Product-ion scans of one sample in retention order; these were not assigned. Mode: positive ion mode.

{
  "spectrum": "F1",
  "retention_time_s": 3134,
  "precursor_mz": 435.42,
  "MZ": [417.4168,351.3405,295.2635,309.3098,337.4055,323.3062,281.2397,379.3753,365.3771,253.2415,291.2746,137.1364,207.1858,249.2446,239.2137,165.1604,225.1755,333.3954,221.1832,109.1088,305.3786,319.3875,263.2546,183.1597],
  "relInt": [999,170,122,122,113,106,99,95,92,70,68,64,63,62,62,58,55,54,49,49,47,44,43,41]
}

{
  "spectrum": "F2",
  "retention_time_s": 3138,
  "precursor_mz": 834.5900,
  "MZ": [184.0520,185.0367,309.2626,649.6724,747.6045,227.2081,186.0334],
  "relInt": [999,226,154,120,113,92,86]
}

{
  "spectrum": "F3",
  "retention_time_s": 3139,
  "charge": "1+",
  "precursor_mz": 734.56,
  "MZ": [184.0451,185.0612,186.0573],
  "relInt": [999,262,107]
}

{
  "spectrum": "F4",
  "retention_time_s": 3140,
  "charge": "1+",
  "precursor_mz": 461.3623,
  "MZ": [289.1053,303.1375,141.1710,155.1297,99.1247,307.2105,85.0912,321.2227,149.0219,443.4690,113.0759,167.0768],
  "relInt": [999,828,770,648,448,440,395,321,201,181,97,41]
}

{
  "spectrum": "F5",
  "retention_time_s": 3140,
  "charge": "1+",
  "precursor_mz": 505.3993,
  "MZ": [487.4827,449.3451,469.4413,277.2865,179.2164,488.4610,459.5271,497.2541,446.3827,336.6654,486.3953,403.2307,431.6650],
  "relInt": [999,214,126,75,62,54,53,52,50,50,49,45,45]
}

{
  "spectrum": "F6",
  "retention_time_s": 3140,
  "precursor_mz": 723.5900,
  "MZ": [340.3212,723.5891,102.0913,302.1967,184.1698,184.0737,623.5007,123.1169,283.2636,366.3367,202.1079],
  "relInt": [999,455,362,170,149,141,106,91,75,62,43]
}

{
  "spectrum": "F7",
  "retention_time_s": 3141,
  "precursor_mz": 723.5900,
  "MZ": [340.3275,623.5283,362.2901,302.1644,467.3481,184.0776,540.4523,363.2179,283.2531,705.5303,583.5376,422.3813,366.3422,662.5759],
  "relInt": [999,428,230,225,178,150,142,130,106,82,71,52,52,45]
}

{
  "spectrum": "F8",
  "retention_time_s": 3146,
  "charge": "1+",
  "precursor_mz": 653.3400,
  "MZ": [636.5400,635.8720,295.3631,324.1191,296.3617,597.6315,322.0748,634.6815,323.1713,369.4260,569.6049,173.1807,171.1355,579.7609,340.7254,183.2203,592.7005,185.1624,209.1647],
  "relInt": [999,743,733,325,234,218,189,170,128,125,86,69,69,63,62,62,50,48,43]
}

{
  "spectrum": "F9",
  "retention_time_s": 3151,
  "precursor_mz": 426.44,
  "MZ": [408.4200,370.4047],
  "relInt": [999,394]
}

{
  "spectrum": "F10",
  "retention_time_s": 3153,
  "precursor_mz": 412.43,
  "MZ": [394.4657,240.2819,384.4211,212.2488,395.4565,370.4121,301.3040,368.4554,241.2739,352.4353,156.2043],
  "relInt": [999,325,320,309,309,276,88,57,51,48,44]
}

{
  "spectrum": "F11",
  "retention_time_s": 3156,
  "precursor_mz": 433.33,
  "MZ": [289.0996,275.1764,127.1159,141.1187,85.0993,415.4817,293.1679,307.1879,149.0370,99.1152,377.3881,321.1004,123.1577,414.4425,416.3798,167.0756],
  "relInt": [999,921,873,868,591,464,397,331,306,273,81,57,43,43,41,41]
}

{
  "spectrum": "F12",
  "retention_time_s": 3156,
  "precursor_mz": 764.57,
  "MZ": [184.0737,623.5046,283.2638,227.2012,255.2325],
  "relInt": [999,338,124,120,106]
}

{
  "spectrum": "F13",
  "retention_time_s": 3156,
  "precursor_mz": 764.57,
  "MZ": [623.5497,184.0988,579.5954,283.2491,255.2328,227.2180],
  "relInt": [999,162,124,72,53,47]
}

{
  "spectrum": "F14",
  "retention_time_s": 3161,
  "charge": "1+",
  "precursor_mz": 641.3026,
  "MZ": [624.3141,267.2433,340.0049,623.3152,249.2980],
  "relInt": [999,727,261,139,53]
}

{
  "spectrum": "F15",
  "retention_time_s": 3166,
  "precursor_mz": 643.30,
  "MZ": [626.3304,342.1039,625.2669,268.3196,341.2187,340.0104],
  "relInt": [999,195,157,152,94,86]
}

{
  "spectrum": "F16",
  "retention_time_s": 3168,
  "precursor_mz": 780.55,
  "MZ": [597.4854,721.4782,146.9820,780.5515,575.5038,184.0736],
  "relInt": [999,641,600,394,352,207]
}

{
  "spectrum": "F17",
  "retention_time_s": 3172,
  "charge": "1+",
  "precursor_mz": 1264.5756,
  "MZ": [309.3487,307.3261,1061.8621,782.8571,491.2604,1188.9608,900.0775,717.0131,692.7501,1230.0985,783.7402,1205.5807,744.2823,282.0314,736.7603,396.3506,1248.0238,737.6558,804.9202,311.2931,439.5258,656.6571,575.8105],
  "relInt": [999,299,134,125,94,94,93,89,88,78,75,75,69,67,57,55,53,52,49,48,45,45,41]
}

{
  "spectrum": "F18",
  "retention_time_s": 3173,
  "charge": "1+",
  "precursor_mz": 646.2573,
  "MZ": [628.6577,364.3500,627.7426,629.3403,610.7055,309.3661,268.2386,512.0605,589.6320,327.3398,586.7008,572.6466,554.6201,546.8568,463.3916,283.3000,599.7101,637.5437,516.5258,365.2585,506.6569,402.3951,227.2654,458.9916,527.6757,616.8945,611.6046,582.5834],
  "relInt": [999,422,365,364,249,146,135,108,100,92,87,75,69,67,63,61,61,57,56,53,53,51,50,50,49,47,47,47]
}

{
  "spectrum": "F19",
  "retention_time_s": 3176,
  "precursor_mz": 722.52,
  "MZ": [184.0825,364.2526,362.2869,185.0715,359.2942,704.5986,361.3585,598.5849,662.6252,597.7081,186.0783],
  "relInt": [999,677,589,219,219,196,192,76,48,46,45]
}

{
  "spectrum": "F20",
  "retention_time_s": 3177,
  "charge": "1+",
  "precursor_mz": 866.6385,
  "MZ": [681.6525,808.7904,184.1174,680.8087],
  "relInt": [999,323,136,53]
}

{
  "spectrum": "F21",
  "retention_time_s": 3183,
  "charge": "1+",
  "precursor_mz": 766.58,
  "MZ": [625.5743,184.0652,624.6392,283.2603,284.2269,227.1896,623.5459,228.1691,255.2736],
  "relInt": [999,881,160,112,89,84,58,44,40]
}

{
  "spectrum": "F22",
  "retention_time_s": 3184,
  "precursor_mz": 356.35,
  "MZ": [328.3213,356.3528],
  "relInt": [999,958]
}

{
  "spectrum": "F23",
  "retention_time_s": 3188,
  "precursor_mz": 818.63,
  "MZ": [633.6255,759.5679,184.0274,733.6394,632.6556,760.6196,677.6331,631.6102,635.6089,758.5595],
  "relInt": [999,278,173,156,113,87,65,64,56,50]
}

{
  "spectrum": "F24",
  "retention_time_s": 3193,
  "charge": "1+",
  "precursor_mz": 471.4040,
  "MZ": [135.0289,117.0183,271.2456,415.1328,270.2415,107.0331,407.8217,240.1493,122.8927,191.1086,117.9030,139.0685],
  "relInt": [999,519,103,96,79,78,71,53,52,50,48,41]
}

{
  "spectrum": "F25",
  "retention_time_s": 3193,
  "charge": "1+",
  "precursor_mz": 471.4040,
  "MZ": [359.2478,135.0124,247.0890,201.1033,89.0574],
  "relInt": [999,493,343,46,45]
}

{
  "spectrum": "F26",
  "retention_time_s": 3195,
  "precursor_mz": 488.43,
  "MZ": [471.3582,470.4573,432.4310,149.0152,267.3039,268.3327],
  "relInt": [999,665,119,61,55,42]
}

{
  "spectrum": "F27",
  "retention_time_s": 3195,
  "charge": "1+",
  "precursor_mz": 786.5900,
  "MZ": [184.0737,185.0773,186.0780],
  "relInt": [999,219,101]
}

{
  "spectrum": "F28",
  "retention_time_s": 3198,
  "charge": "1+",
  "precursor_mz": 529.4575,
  "MZ": [412.4899,511.4832,512.4828,473.4541,510.4179,328.4063,323.2863,493.6964,357.4337,415.5063,217.2411],
  "relInt": [999,521,160,138,85,81,52,44,41,41,41]
}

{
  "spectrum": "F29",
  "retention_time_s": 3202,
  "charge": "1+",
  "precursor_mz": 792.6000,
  "MZ": [651.5992,184.1028,607.6539,650.6723,606.6769,649.6743,605.6191],
  "relInt": [999,488,438,298,85,84,57]
}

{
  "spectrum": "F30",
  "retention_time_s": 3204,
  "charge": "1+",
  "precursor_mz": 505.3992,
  "MZ": [487.5461,449.4443,486.6521,488.5389,447.4944,137.1474,405.6790,151.1227,446.4911,445.4197,123.1508,469.6589,497.1237,375.4544,431.4602,363.3850,392.6761],
  "relInt": [999,346,149,141,116,91,86,85,81,75,67,55,53,52,44,42,41]
}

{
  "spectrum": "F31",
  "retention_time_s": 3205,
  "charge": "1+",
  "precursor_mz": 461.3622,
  "MZ": [289.1724,141.1252,303.1306,155.1473,307.2257,321.2419,149.0192,443.5367,113.1248,207.1842,167.0731],
  "relInt": [999,854,851,711,492,388,186,175,72,69,48]
}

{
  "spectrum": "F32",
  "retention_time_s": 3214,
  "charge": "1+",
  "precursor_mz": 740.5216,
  "MZ": [599.5045,313.2744,184.0737,203.1798,95.0855,119.0857,239.2375,330.2797,109.1012,133.1013,91.0541,367.2851,105.0699,123.1170,121.1012],
  "relInt": [999,810,793,137,111,92,84,82,72,69,64,64,57,47,46]
}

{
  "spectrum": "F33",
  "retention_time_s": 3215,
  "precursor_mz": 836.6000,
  "MZ": [184.0823,651.6359,185.0302,186.0319],
  "relInt": [999,312,235,63]
}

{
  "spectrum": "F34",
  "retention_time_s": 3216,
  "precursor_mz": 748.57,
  "MZ": [184.0678,390.2857,388.2938,185.0956,359.2802,730.7349,361.3195,362.2802,563.5645,186.1069,607.6162,624.6490],
  "relInt": [999,764,471,259,204,183,126,110,85,83,59,54]
}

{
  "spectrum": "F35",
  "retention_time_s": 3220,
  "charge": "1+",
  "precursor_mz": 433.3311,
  "MZ": [289.1038,275.0773,141.1193,127.1384,85.1082,415.4389,149.0205,293.1247,307.1913,99.1056,414.6511,166.9560,416.3395,375.4500,279.2707,321.1931],
  "relInt": [999,988,859,734,576,367,363,295,268,173,61,60,51,46,44,44]
}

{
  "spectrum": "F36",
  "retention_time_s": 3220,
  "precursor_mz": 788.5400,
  "MZ": [184.0736,185.0772,186.0780,187.0815,124.9999],
  "relInt": [999,299,254,66,48]
}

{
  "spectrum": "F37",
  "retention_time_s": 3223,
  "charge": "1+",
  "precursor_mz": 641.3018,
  "MZ": [267.3040,624.3265,340.0251,268.2512,625.2571,623.2407,249.2863,341.0103],
  "relInt": [999,686,472,212,186,126,78,45]
}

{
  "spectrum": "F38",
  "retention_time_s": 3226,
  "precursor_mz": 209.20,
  "MZ": [149.0855,191.0581,167.1394,153.1633],
  "relInt": [999,992,547,50]
}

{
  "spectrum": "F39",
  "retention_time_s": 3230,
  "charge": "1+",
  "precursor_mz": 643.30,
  "MZ": [626.2800,267.2955,342.0374,269.2473,624.8772,341.0009,340.2333],
  "relInt": [999,343,213,206,85,72,68]
}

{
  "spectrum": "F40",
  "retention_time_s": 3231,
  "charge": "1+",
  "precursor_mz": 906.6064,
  "MZ": [846.6389,847.6200,624.3524,889.8655,625.7922,888.9819,504.4727,629.6402,526.4269,505.4453,848.6936,628.4651,632.7450,506.9313,722.5751,871.6682,565.3165,759.8075,819.5789,870.9174,852.6710],
  "relInt": [999,635,320,191,177,159,145,90,85,79,75,64,64,61,55,55,53,50,41,41,40]
}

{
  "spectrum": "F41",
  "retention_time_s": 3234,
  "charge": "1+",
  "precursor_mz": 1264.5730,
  "MZ": [1061.8031,574.6165,309.2993,752.2761,575.5605,785.7041,1203.9397,797.7679,995.8804,556.6376,830.7713,836.0397,899.8686,307.7245,621.3558,811.7794,939.9075,1247.0476,638.4405,1063.2067,972.7932,310.3337,822.8933,1000.7951,1174.5459,1181.8013,681.4114,838.8441],
  "relInt": [999,635,625,472,427,364,360,345,301,245,245,233,213,213,208,203,192,167,165,156,154,153,146,145,137,132,126,116]
}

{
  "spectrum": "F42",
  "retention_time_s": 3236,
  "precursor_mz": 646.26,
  "MZ": [628.6208,627.5648,629.5726,609.8394,604.6507,599.8092,590.4953,283.0963,586.5174,600.7866,588.5158,601.6281,533.6785,548.6400,267.1880,618.8223,560.1552,587.7100,511.4158,611.6363,478.3453,584.1822,451.0884,637.5521,474.6569,227.2282,517.6114,396.8177],
  "relInt": [999,420,143,137,116,114,95,94,82,82,81,72,68,58,57,55,53,52,50,50,49,47,47,43,42,42,41,41]
}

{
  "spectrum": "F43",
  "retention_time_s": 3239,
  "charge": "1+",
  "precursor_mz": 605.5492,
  "MZ": [549.3518,265.2773,267.2849,247.2564,531.5657,321.3041,587.5942,149.1906,249.2722,493.2314,151.1346,135.1095,165.2067],
  "relInt": [999,737,249,171,146,113,99,66,64,60,57,49,45]
}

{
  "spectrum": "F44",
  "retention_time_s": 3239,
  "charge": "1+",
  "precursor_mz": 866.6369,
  "MZ": [184.0735,681.5807,307.2639,207.9994,309.2775,95.0855,683.5372,135.1158],
  "relInt": [999,202,108,59,43,42,41,41]
}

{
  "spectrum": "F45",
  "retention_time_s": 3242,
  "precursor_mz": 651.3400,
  "MZ": [634.1992,322.0457,595.4506,295.3655,632.7365,594.7688,340.2860,339.2911,539.5987],
  "relInt": [999,602,415,330,142,83,60,60,51]
}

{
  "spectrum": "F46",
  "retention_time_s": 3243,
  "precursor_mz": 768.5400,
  "MZ": [627.5771,709.5248,626.7491,625.6443,751.4546,184.0651,585.5258],
  "relInt": [999,310,190,81,65,61,61]
}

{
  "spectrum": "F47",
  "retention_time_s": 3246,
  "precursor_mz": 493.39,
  "MZ": [381.3127,475.5613,255.1807,448.4426,382.2202,151.1594,123.1510],
  "relInt": [999,463,90,74,61,58,42]
}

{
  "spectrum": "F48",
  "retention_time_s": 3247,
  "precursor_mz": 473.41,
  "MZ": [361.2542,360.3038,134.9851,248.1529,249.1442,417.3719,135.9843,359.2302,137.0058,247.1568,455.4760,89.1120,113.1248,351.2600,342.3697,177.1614],
  "relInt": [999,647,524,229,207,189,179,178,139,125,105,55,53,51,49,47]
}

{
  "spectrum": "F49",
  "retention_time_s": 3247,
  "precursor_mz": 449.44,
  "MZ": [431.4798,323.3277,309.3091,365.3728,281.2693,295.3128,267.2525,291.2464,225.2117,403.4656,351.3498,337.3477,141.1351,239.2221,393.4009,379.4131,290.2427,197.1523,211.2310,142.1535,151.1398,183.1983,169.2066,123.1163,137.1511,413.4386,375.3947,193.2122],
  "relInt": [999,316,315,276,268,259,238,206,205,190,189,185,185,173,171,157,145,132,116,114,108,108,107,105,101,92,90,89]
}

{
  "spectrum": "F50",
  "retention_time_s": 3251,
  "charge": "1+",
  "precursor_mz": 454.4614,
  "MZ": [419.4622,437.4732,436.4948,401.4525,167.1676,123.1037,380.4417],
  "relInt": [999,515,265,127,104,101,86]
}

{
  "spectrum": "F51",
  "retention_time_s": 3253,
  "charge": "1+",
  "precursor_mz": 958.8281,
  "MZ": [308.3800,941.0274,309.3770,941.9430,923.5820,269.3321,600.8536,333.3349,887.1641,857.9662,900.8477,542.6819,670.6708,899.8981,441.3150,678.5712,579.4531,920.6238,814.7337,861.2387,720.1718,651.1766,666.7148,440.2705,891.4149,334.3761,686.4116,831.2315],
  "relInt": [999,574,457,286,231,204,148,145,134,132,115,106,104,104,103,99,97,92,91,86,83,82,82,80,78,77,77,76]
}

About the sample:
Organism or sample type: Homo sapiens
Instrument: LTQ Orbitrap Velos
Preparation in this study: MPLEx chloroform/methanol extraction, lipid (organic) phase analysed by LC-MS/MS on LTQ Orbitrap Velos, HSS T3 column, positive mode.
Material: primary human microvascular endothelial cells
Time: 36 h
Extract: MPLEx chloroform phase (lipids)
Method: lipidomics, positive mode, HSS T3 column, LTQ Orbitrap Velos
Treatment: mock infection
Title: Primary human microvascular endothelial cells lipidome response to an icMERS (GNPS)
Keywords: omics, lipidomics, MERS-CoV
